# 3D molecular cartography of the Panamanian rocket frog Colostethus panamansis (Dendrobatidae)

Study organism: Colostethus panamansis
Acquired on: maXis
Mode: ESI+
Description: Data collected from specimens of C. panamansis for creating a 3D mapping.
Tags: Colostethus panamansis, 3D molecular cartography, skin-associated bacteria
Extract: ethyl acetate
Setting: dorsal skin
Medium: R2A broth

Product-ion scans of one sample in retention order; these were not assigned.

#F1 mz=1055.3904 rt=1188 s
355.102	100
299.089	74
239.118	59
357.098	34
359.059	32
429.126	27
356.104	27
167.069	25
300.089	25
373.107	18
240.115	17
225.063	15
503.153	14
505.163	11
295.133	10
361.053	10
221.103	10
140.080	9
360.063	9
415.080	9
370.167	9
149.054	9
714.739	9
417.069	8
128.872	8
416.065	8
1035.081	7
401.024	7

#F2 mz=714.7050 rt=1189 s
714.703	100
376.354	23
164.020	22
577.582	16
571.528	12
120.979	12
377.358	12
549.524	10
551.564	10
239.260	9
573.527	8
311.289	8
265.273	7
552.573	7
211.110	7
265.135	7
245.117	6
575.570	6
358.158	6
182.036	6
712.552	6
572.490	6
671.529	5
303.100	5
377.315	5
175.164	5
275.182	5
331.191	5

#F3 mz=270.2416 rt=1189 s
225.180	100
140.122	21
207.169	19
168.119	16
226.174	15
167.132	14
152.083	14
169.106	13
230.164	12
114.111	10
183.130	9
168.146	9
122.115	9
165.106	9
213.126	9
96.065	8
227.167	8
185.083	8
157.138	7
137.146	7
191.191	7
209.171	7
224.149	7
98.068	7
139.035	7
214.162	7
270.244	6
225.038	6

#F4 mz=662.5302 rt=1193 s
521.502	100
522.503	33
523.513	23
211.220	14
136.075	11
237.248	9
495.303	9
557.520	8
522.545	8
362.198	8
311.156	8
524.514	7
496.314	7
659.340	7
177.014	7
95.092	7
173.061	7
396.104	7
127.116	6
344.012	6
193.207	6
379.169	6
120.975	6
521.596	6
315.040	6
111.087	6
213.127	6
225.239	6

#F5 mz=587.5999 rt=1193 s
587.601	100
558.069	11
324.185	9
306.278	8
109.107	8
267.141	8
543.348	7
213.131	7
550.227	7
544.174	7
296.183	6
163.122	6
237.092	6
329.191	6
388.317	6
529.316	6
152.071	6
459.144	6
252.181	6
265.130	6
185.058	5
291.074	5
379.264	5
311.165	5
230.161	5
313.101	5
332.312	5
185.158	5

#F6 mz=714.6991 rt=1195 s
714.703	100
376.352	24
120.975	22
577.572	14
164.020	11
671.517	11
377.357	9
571.514	8
137.139	8
573.533	7
261.155	7
551.555	7
151.118	7
575.547	7
552.563	5
99.093	5
135.102	5
549.526	5
681.624	5
574.536	5
237.164	5
376.280	5
242.234	5
133.000	4
209.156	4
378.373	4
115.083	4
481.441	4

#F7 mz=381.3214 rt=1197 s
381.318	100
336.255	87
291.196	80
234.137	25
263.155	24
337.254	19
112.085	18
180.120	16
150.113	15
279.194	14
280.204	14
322.237	13
126.101	11
257.162	10
182.135	9
206.139	9
111.070	9
191.088	9
292.197	9
225.179	9
178.138	8
273.159	8
236.162	8
336.318	8
171.057	8
194.098	8
235.133	8
151.128	7

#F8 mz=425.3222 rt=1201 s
425.321	100
333.162	11
298.190	8
423.163	8
246.072	7
161.028	6
211.159	6
224.151	6
149.132	6
196.090	5
162.152	5
381.076	5
162.039	5
257.176	5
334.164	5
158.984	5
195.115	5
331.152	5
181.099	4
375.359	4
163.081	4
213.139	4
316.226	4
423.350	4
423.317	4
268.132	4
131.021	4
223.110	4

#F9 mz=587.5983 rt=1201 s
587.603	100
176.089	9
387.029	8
585.440	8
359.349	7
585.099	7
181.103	7
131.019	7
225.137	7
264.995	7
314.052	6
317.278	6
177.100	6
209.102	6
403.119	6
504.309	6
158.930	6
275.149	6
585.323	6
291.256	6
252.050	5
186.985	5
337.000	5
156.959	5
451.247	5
197.095	5
374.082	5
381.095	5

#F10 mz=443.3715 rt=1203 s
443.373	100
251.057	11
216.078	10
190.062	7
151.014	6
235.114	6
397.276	6
385.334	6
213.145	6
219.126	6
284.209	6
399.268	6
423.327	5
266.220	5
315.210	5
313.219	5
237.132	5
425.376	5
345.167	4
423.426	4
441.372	4
257.084	4
441.257	4
162.061	4
271.151	4
385.195	4

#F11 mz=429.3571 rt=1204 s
429.357	100
427.343	16
158.980	6
125.104	5
133.002	4
226.970	3
123.056	3
298.191	3
382.325	3
365.985	3
123.123	3
196.122	3
176.079	3
185.072	3
218.103	3
219.160	3
311.057	3
359.170	2
142.957	2
362.194	2
221.183	2
249.181	2
294.035	2
311.339	2
251.154	2
303.181	2
403.172	2
301.198	2

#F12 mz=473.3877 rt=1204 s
473.386	100
471.373	57
176.080	13
339.028	11
309.161	10
373.224	9
405.236	9
345.315	8
159.017	7
267.037	7
284.122	7
200.963	7
244.949	7
287.155	7
160.964	7
131.018	7
237.152	7
415.214	6
339.093	6
209.107	6
416.315	6
200.181	6
217.104	6
341.155	6
202.976	6
177.006	6
293.024	6
191.006	6

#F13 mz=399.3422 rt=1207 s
399.348	100
193.102	9
254.151	8
135.122	8
313.123	8
156.967	7
291.190	7
309.073	7
301.056	7
336.260	7
180.107	7
397.339	7
267.234	6
331.255	6
301.696	6
242.090	6
199.032	6
267.145	5
244.824	5
166.109	5
265.055	5
224.156	5

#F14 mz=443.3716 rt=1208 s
443.374	100
441.358	11
251.054	7
180.154	6
185.146	6
188.041	6
253.056	6
191.009	5
212.989	5
295.147	5
315.231	5
226.083	5
353.155	5
243.000	4
405.288	4
172.054	4
241.064	4
167.123	4
259.227	4
352.122	4
351.189	4
259.078	3
346.174	3
327.278	3
131.022	3
282.063	3
312.201	3
329.209	3

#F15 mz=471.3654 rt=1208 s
469.249	100
343.246	67
200.968	57
140.977	50
215.108	46
337.272	38
406.089	36
403.318	36
174.996	34
213.080	34
158.973	33
133.009	32
261.052	31
312.137	30
199.117	29
194.983	28
281.167	28
387.222	28
258.170	27
405.310	27
218.938	26
162.063	25
264.944	25

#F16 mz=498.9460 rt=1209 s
226.973	100
158.976	68
162.062	18
159.983	10
174.053	9
263.158	9
131.017	9
176.086	9
134.022	8
303.119	8
451.309	8
227.047	7
221.155	7
193.105	7
335.200	7
369.259	7
254.996	7
214.052	7
237.086	7
175.067	6
319.170	6
340.133	6
241.066	6
352.100	6
433.296	6
239.034	6
401.368	6
452.236	6

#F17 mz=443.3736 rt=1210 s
443.371	100
251.052	15
131.017	10
399.294	9
441.330	8
239.027	8
143.077	8
423.466	8
255.040	7
341.221	7
305.271	7
312.225	7
305.017	7
121.070	7
310.959	7
313.121	7
355.239	6
364.249	6
209.133	6
291.158	6
319.132	6
226.064	6
277.196	5
209.095	5
271.045	5
172.091	5
308.170	5
338.338	5

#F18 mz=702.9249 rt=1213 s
226.972	100
158.978	18
362.956	13
430.948	5
227.973	4

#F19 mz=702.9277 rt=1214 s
226.971	100
158.977	19
362.957	18
430.953	7
294.970	5

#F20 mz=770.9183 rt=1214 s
226.972	100
362.958	22
158.978	15
430.957	13
294.961	5

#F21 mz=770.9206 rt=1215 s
226.971	100
362.958	24
430.954	17
158.976	10
294.965	5

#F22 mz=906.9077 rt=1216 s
226.972	100
362.960	55
430.954	53
566.942	16
498.944	13
294.966	11
634.929	5

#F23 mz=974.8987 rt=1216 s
226.970	100
430.950	85
362.960	51
498.947	44
566.948	25
294.965	18
158.980	17
702.926	9
634.942	8
567.954	7
431.957	7
352.931	6
363.956	6
216.941	6
377.290	5
432.952	4

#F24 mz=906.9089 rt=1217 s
226.971	100
362.960	61
430.954	54
498.945	22
294.963	14
566.940	12
158.979	9
227.984	4

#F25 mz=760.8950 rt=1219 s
226.971	100
216.942	34
352.926	28
420.923	15
422.924	13
218.940	11
362.958	11
200.976	11
430.951	11
158.979	10
294.966	7
354.927	7
227.979	7
273.207	4

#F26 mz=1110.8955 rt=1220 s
430.951	100
226.973	83
362.960	69
566.941	59
498.944	53
702.923	37
634.933	34
838.922	19
158.978	19
770.907	14
770.937	13
703.930	11
242.948	10
294.971	9
567.958	8
431.959	8
692.904	7
601.049	6
223.036	6
556.913	6
432.956	6
216.937	6
751.040	6
509.173	6
635.948	6
643.031	6
363.980	6
420.917	6

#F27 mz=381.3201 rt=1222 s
381.318	100
336.258	61
291.200	55
234.133	24
279.198	17
112.084	13
322.245	11
292.203	11
225.181	9
176.082	8
236.143	8
178.103	7
337.254	6
263.169	6
263.204	5
338.270	5
308.220	4
171.030	4
152.119	4
320.222	4
206.096	4
157.145	4
149.066	4
202.081	4
273.183	4
235.129	4
265.179	4
98.066	4

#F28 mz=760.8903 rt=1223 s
226.971	100
216.940	56
420.923	25
352.932	19
158.977	16
218.938	15
354.934	13
362.960	11
268.982	8
421.920	7
540.949	7
336.958	6
362.094	6
305.087	6
422.915	6
266.202	6
319.051	5
137.076	5
227.973	5
200.970	5
719.390	5
421.079	5
535.360	5
681.495	5
416.016	5
272.008	4
393.261	4
416.251	4

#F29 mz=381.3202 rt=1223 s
381.322	100
291.195	65
234.133	60
336.260	58
126.100	29
112.086	21
279.207	19
180.118	18
337.264	17
178.136	17
263.165	14
236.148	13
292.198	12
280.198	10
206.136	8
168.116	8
322.230	7
182.082	7
291.256	7
304.237	6
225.181	6
277.210	6
150.107	6
175.046	6
208.109	6
178.109	5
308.378	5
306.218	5

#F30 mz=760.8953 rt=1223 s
226.972	100
216.941	47
352.926	30
420.927	18
218.940	12
158.979	10
354.925	10
362.963	9
488.920	9
674.560	8
294.964	7
283.001	7
106.960	6
412.895	6
430.950	5
217.116	5
422.913	5
247.095	5
585.926	5
135.153	5
131.018	5
285.045	5
161.029	4
176.992	4
405.032	4
299.092	4
175.171	4
327.081	4

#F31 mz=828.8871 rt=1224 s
226.972	100
216.943	41
158.977	31
352.931	31
420.920	27
362.961	22
430.949	14
218.938	10
294.964	9
488.923	9
422.919	8
311.046	8
762.576	7
295.008	7
421.929	6
404.961	6
228.978	6
354.948	5
169.015	5
135.016	5
148.956	5
336.958	5
350.930	5
234.912	5
556.917	5
803.299	5
301.181	5
381.173	5

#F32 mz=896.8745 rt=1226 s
226.972	100
352.926	52
216.941	24
430.956	24
420.921	23
158.975	21
140.080	18
422.913	16
294.962	15
362.958	15
284.934	14
242.949	9
488.904	9
490.910	8
556.913	8
371.280	7
279.118	7
452.299	7
286.989	6
495.056	6
135.012	6
359.330	6
744.381	6
764.533	6
221.142	6
353.030	6
534.972	6
233.121	5

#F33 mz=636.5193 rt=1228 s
495.485	100
496.492	35
226.969	29
211.223	18
254.274	17
634.183	9
634.511	9
137.146	8
285.269	8
95.093	7
140.080	6
158.980	6
497.494	6
97.114	5
167.103	5
213.110	5
333.036	5
461.242	5
411.224	5
251.025	5
284.174	5
130.933	5
192.045	5
363.036	5
305.139	4
367.913	4
159.110	4
227.979	4

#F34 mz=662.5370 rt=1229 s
521.503	100
522.508	34
523.519	23
238.251	10
211.217	9
524.528	9
518.472	8
476.357	8
228.157	7
285.268	7
463.115	7
453.175	6
109.112	6
256.274	6
375.250	6
149.144	6
368.238	6
498.939	6
140.076	6
121.118	5
495.175	5
596.217	5
122.980	5
271.975	5
116.079	5
457.311	5
254.265	5
549.221	5

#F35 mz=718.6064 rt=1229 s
577.573	100
578.588	40
575.560	20
576.562	13
95.095	9
654.906	8
174.952	8
579.598	7
282.304	7
516.365	7
140.076	7
715.688	7
155.022	7
211.965	7
229.145	7
552.551	6
220.235	6
594.843	6
234.014	6
574.541	6
341.336	6
273.035	6
470.107	6
112.095	6
382.094	6
135.017	6
325.311	6
674.521	6

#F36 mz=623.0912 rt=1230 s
540.053	100
623.091	87
478.031	37
558.063	26
394.003	23
456.023	21
476.034	17
331.981	13
416.008	11
414.007	10
541.058	8
458.026	7
289.963	7
351.994	7
396.006	6
290.960	5
479.011	5
559.065	5
353.986	5
354.971	4
287.973	4

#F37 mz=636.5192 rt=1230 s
495.487	100
496.481	41
285.264	17
211.227	13
226.976	9
254.268	8
371.190	8
151.161	6
497.481	6
193.227	5
110.115	5
160.054	5
215.095	5
239.257	5
633.433	4
633.630	4
239.110	4
447.227	4
109.112	4
172.933	4

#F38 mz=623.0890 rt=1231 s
623.087	100
540.054	85
558.068	39
394.005	29
478.033	29
456.028	23
476.034	20
414.013	15
541.056	14
331.982	14
479.036	12
416.011	11
333.980	9
269.958	8
458.024	8
351.995	8
289.968	7
290.956	6
396.006	6
291.962	6
245.961	5
353.995	5
292.953	4
352.975	4
311.975	4
329.989	4

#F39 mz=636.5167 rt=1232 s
495.490	100
211.225	42
496.485	16
95.097	11
497.493	9
212.230	7
113.143	7
285.259	7
137.148	6
349.008	6
247.124	6
254.280	6
572.885	6
282.164	6
633.436	6
548.135	6
99.126	6
281.049	5
443.962	5
346.972	5
242.142	5
416.130	5
173.116	5
449.283	5
312.787	5
605.174	5
397.669	5
590.343	5

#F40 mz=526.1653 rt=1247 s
152.070	100
135.040	15
323.131	13
378.203	11
517.548	11
213.029	10
101.034	9
357.093	9
293.068	8
299.156	8
384.401	8
170.084	8
431.049	8
469.548	8
171.122	8
353.184	8
299.028	7
226.093	7
479.671	7
204.075	7
225.063	7
278.051	7
120.094	7
153.067	7
344.020	7
397.153	7
339.860	7
156.135	7
